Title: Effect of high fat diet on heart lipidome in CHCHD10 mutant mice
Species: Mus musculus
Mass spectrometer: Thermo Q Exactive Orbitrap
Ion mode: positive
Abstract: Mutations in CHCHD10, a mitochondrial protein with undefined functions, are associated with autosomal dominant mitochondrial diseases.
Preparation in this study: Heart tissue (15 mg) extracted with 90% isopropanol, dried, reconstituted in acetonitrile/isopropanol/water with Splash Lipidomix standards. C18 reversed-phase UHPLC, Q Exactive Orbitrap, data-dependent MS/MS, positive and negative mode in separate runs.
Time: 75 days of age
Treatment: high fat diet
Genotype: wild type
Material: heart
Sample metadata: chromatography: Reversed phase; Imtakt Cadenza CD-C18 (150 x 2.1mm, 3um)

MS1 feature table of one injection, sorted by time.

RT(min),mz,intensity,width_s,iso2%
1.99,908.9255,4.4e5,6,-
1.99,674.0101,4.3e5,6,-
1.99,707.9992,4.2e5,5,-
1.99,604.9663,4.1e5,5,-
1.99,295.0466,4.1e5,6,-
1.99,783.9108,4.1e5,5,-
1.99,525.2840,4.0e5,5,-
1.99,739.9467,4.0e5,5,-
1.99,457.0422,3.9e5,6,-
1.99,688.0134,3.8e5,5,-
1.99,544.1011,3.6e5,3,-
1.99,703.9883,3.6e5,5,-
1.99,864.9641,3.6e5,6,-
1.99,692.0717,3.6e5,5,-
1.99,813.0290,3.5e5,5,-
1.99,491.9156,3.4e5,5,-
1.99,346.0462,3.4e5,10,-
1.99,642.9686,3.3e5,5,-
1.99,578.9734,3.3e5,5,-
1.99,850.9843,3.2e5,5,-
1.99,801.8809,3.2e5,5,-
1.99,279.0727,3.1e5,5,-
1.99,253.0318,2.9e5,6,-
1.99,654.8855,2.9e5,3,-
1.99,529.1017,2.8e5,5,-
1.99,648.0604,2.8e5,6,-
1.99,551.1301,2.7e5,5,-
1.99,767.9361,2.7e5,5,-
1.99,522.1195,2.7e5,5,-
1.99,752.0088,2.6e5,5,-
1.99,910.9215,2.5e5,5,-
1.99,930.9061,2.5e5,6,-
1.99,664.0368,2.5e5,6,-
1.99,837.8397,2.4e5,5,-
1.99,670.0425,2.4e5,5,-
2.01,276.1799,1.7e6,9,-
2.01,501.0652,1.4e6,6,-
2.01,773.0752,6.9e5,6,41
2.01,376.0502,6.3e5,7,-
2.01,264.1425,5.7e5,7,-
2.01,626.0804,5.2e5,5,-
2.01,723.1129,3.8e5,5,-
2.01,426.1159,3.7e5,6,-
2.01,598.0981,3.2e5,7,-
2.01,583.0314,2.9e5,6,-
2.01,708.0462,2.5e5,5,-
2.01,344.9990,2.5e5,6,-
2.01,888.9403,2.4e5,7,-
2.03,269.0875,9.0e5,8,-
2.03,269.1003,5.0e5,8,-
2.05,476.3059,7.2e5,8,-
2.05,400.1570,6.6e5,9,-
2.05,453.2087,6.6e5,7,12
2.05,520.3320,6.3e5,6,-
2.05,497.2350,5.4e5,8,-
2.05,599.5471,5.1e5,12,-
2.05,541.2612,4.2e5,7,-
2.05,585.2871,3.5e5,7,-
2.05,564.3580,3.3e5,8,-
2.05,422.1383,3.1e5,8,-
2.05,608.3844,2.9e5,7,-
2.06,409.1826,9.1e5,7,-
2.06,432.2809,7.7e5,7,-
2.06,388.2533,7.5e5,7,-
2.06,344.2273,6.1e5,7,-
2.06,258.1695,5.7e5,8,-
2.06,302.1956,5.6e5,7,-
2.06,371.2270,2.4e5,7,-
2.08,365.1565,9.4e5,7,-
2.08,321.1304,6.2e5,7,-
2.08,277.1042,5.9e5,7,-
2.08,300.2011,3.3e5,8,-
2.10,260.1852,3.4e6,7,-
2.10,258.0735,4.3e5,7,-
2.12,304.2113,3.3e6,8,2
2.12,298.0963,9.9e5,8,5
2.12,361.1387,6.9e5,9,-
2.18,298.2008,3.6e5,8,-
2.18,359.1029,2.8e5,10,-
2.20,286.2008,1.1e6,8,-
2.20,330.2270,3.9e5,10,-
2.20,602.3739,2.8e5,8,-
2.22,310.2007,8.2e5,10,-
2.22,558.3478,2.9e5,10,-
2.22,514.3216,2.8e5,8,-
2.28,288.2165,2.3e6,8,-
2.30,615.4030,3.1e5,8,-
2.32,332.2426,5.1e6,10,2
2.36,315.1336,3.0e5,25,-
2.48,399.1440,7.5e5,62,-
2.52,358.2585,1.8e6,10,3
2.52,314.2322,9.1e5,15,2
2.69,316.2479,1.7e6,10,2
2.75,340.2479,3.1e5,11,-
2.77,384.2739,4.8e6,9,3
2.77,516.1529,2.5e5,15,-
2.79,360.2739,5.7e6,10,3
2.79,478.1969,5.3e5,16,6
2.95,368.2793,1.1e6,10,3
3.20,583.2544,1.2e6,11,8
